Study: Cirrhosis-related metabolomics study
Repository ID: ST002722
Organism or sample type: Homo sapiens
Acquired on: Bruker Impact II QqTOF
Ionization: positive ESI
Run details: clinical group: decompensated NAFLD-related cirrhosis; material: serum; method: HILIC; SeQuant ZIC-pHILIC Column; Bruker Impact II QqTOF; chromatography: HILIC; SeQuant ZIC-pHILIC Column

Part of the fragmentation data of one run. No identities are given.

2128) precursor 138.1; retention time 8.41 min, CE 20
Ion m/z,Relative
138.1,100

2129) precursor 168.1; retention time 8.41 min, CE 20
Ion m/z,Relative
168.1,100

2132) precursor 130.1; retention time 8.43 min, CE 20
Ion m/z,Relative
67.1,3
73.1,3
84.1,100
85.1,5
130.1,10

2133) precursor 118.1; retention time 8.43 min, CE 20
Ion m/z,Relative
72.1,21
73.1,2
118.1,100

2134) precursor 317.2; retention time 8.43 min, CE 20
Ion m/z,Relative
84.1,100
85.1,8
130.1,11
147.1,8
254.2,17
317.2,51

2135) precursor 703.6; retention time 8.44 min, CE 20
Ion m/z,Relative
184.1,100
185.1,6
701.6,12
703.6,51

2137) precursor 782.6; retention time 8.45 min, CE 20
Ion m/z,Relative
184.1,100
782.6,49

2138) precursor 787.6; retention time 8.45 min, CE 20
Ion m/z,Relative
184.1,100
185.1,12
784.6,27
785.6,47
785.7,13
787.6,63

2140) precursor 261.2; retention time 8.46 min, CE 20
Ion m/z,Relative
84.0,78
86.1,98
132.1,100

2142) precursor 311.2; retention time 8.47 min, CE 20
Ion m/z,Relative
311.2,100

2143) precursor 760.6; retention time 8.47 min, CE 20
Ion m/z,Relative
184.1,86
185.1,7
758.6,100
760.6,52

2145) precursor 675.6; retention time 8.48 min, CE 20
Ion m/z,Relative
184.1,100
675.6,47

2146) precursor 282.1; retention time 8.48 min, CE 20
Ion m/z,Relative
73.0,72
282.1,100

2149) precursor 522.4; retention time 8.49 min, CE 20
Ion m/z,Relative
104.1,83
184.1,100
520.3,48
522.4,59

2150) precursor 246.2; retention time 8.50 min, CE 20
Ion m/z,Relative
246.2,100

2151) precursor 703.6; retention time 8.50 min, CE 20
Ion m/z,Relative
184.1,100
185.1,8
701.6,10
703.6,46

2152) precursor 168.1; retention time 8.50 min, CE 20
Ion m/z,Relative
168.1,100

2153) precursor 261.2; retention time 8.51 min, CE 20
Ion m/z,Relative
84.0,67
86.1,100
130.1,26
132.1,75
198.1,22

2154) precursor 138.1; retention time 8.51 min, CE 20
Ion m/z,Relative
92.1,20
94.1,31
138.1,100

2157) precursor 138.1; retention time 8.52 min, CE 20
Ion m/z,Relative
92.1,20
94.1,28
138.1,100

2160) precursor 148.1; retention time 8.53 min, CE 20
Ion m/z,Relative
102.1,100

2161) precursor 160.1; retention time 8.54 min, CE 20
Ion m/z,Relative
114.1,61
160.1,100

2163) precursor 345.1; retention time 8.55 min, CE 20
Ion m/z,Relative
152.1,100
153.1,6
328.1,5

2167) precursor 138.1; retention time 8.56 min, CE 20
Ion m/z,Relative
65.0,6
78.0,6
79.0,3
92.1,19
93.1,5
94.1,26
96.0,3
110.1,5
138.1,100

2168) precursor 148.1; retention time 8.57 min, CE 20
Ion m/z,Relative
148.1,100

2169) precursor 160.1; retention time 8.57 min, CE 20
Ion m/z,Relative
88.1,29
160.1,100

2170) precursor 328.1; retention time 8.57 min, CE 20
Ion m/z,Relative
152.1,100

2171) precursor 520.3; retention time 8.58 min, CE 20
Ion m/z,Relative
104.1,96
184.1,100
520.3,93

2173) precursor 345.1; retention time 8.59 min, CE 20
Ion m/z,Relative
85.0,3
110.1,2
113.0,2
141.0,4
152.1,100
153.1,6
159.0,2
328.1,4

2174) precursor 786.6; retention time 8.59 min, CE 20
Ion m/z,Relative
184.1,100
185.1,9
784.6,57
786.6,95

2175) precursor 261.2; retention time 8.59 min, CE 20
Ion m/z,Relative
84.0,53
86.1,100
130.1,19
132.1,47
244.1,20
261.2,22

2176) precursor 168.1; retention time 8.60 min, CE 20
Ion m/z,Relative
168.1,100

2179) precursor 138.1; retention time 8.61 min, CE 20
Ion m/z,Relative
65.0,6
67.1,2
78.0,4
79.0,3
92.1,17
93.1,5
94.1,25
96.0,2
110.1,6
138.1,100

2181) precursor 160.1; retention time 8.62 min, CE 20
Ion m/z,Relative
88.1,35
114.1,8
160.1,100

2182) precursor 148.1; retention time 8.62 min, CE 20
Ion m/z,Relative
74.0,63
84.0,60
102.1,100
102.1,75
148.1,89

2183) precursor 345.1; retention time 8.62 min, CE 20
Ion m/z,Relative
85.0,4
110.1,3
113.0,4
141.0,4
152.1,100
153.1,8
328.1,4

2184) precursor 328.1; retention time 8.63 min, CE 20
Ion m/z,Relative
152.1,100

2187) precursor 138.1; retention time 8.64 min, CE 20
Ion m/z,Relative
65.0,4
67.1,2
78.0,4
79.0,2
92.1,17
93.1,5
94.1,24
95.1,2
96.0,3
110.1,6
138.1,100

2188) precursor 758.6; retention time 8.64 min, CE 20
Ion m/z,Relative
184.1,95
185.1,5
758.6,100

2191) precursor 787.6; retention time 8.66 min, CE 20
Ion m/z,Relative
184.1,100
185.1,10
784.6,29
785.6,36
787.6,50

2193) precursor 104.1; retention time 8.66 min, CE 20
Ion m/z,Relative
104.1,100

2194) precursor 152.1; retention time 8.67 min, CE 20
Ion m/z,Relative
110.1,100
152.1,72
152.1,67

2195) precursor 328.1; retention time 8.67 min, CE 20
Ion m/z,Relative
152.1,100

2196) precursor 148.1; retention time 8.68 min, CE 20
Ion m/z,Relative
74.0,14
74.1,13
82.1,53
88.0,12
100.1,100
102.1,32
102.1,21
146.1,35

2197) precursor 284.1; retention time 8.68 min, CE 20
Ion m/z,Relative
73.0,4
135.0,5
152.1,100
153.1,5

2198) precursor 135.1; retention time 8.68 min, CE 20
Ion m/z,Relative
65.0,30
67.1,14
78.0,22
88.0,22
92.1,60
93.1,19
94.1,100
96.0,12
110.1,25

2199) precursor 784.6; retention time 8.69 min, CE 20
Ion m/z,Relative
184.1,100
185.1,9
782.6,44
784.6,54

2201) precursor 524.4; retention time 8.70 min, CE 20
Ion m/z,Relative
104.1,55
184.1,54
506.4,7
522.4,37
524.4,100

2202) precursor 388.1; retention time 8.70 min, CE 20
Ion m/z,Relative
152.1,100
153.1,11

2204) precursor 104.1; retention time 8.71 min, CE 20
Ion m/z,Relative
104.1,100

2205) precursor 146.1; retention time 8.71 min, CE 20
Ion m/z,Relative
74.0,7
74.1,4
82.1,60
100.1,100
102.1,9
102.1,7
144.1,8
146.1,36
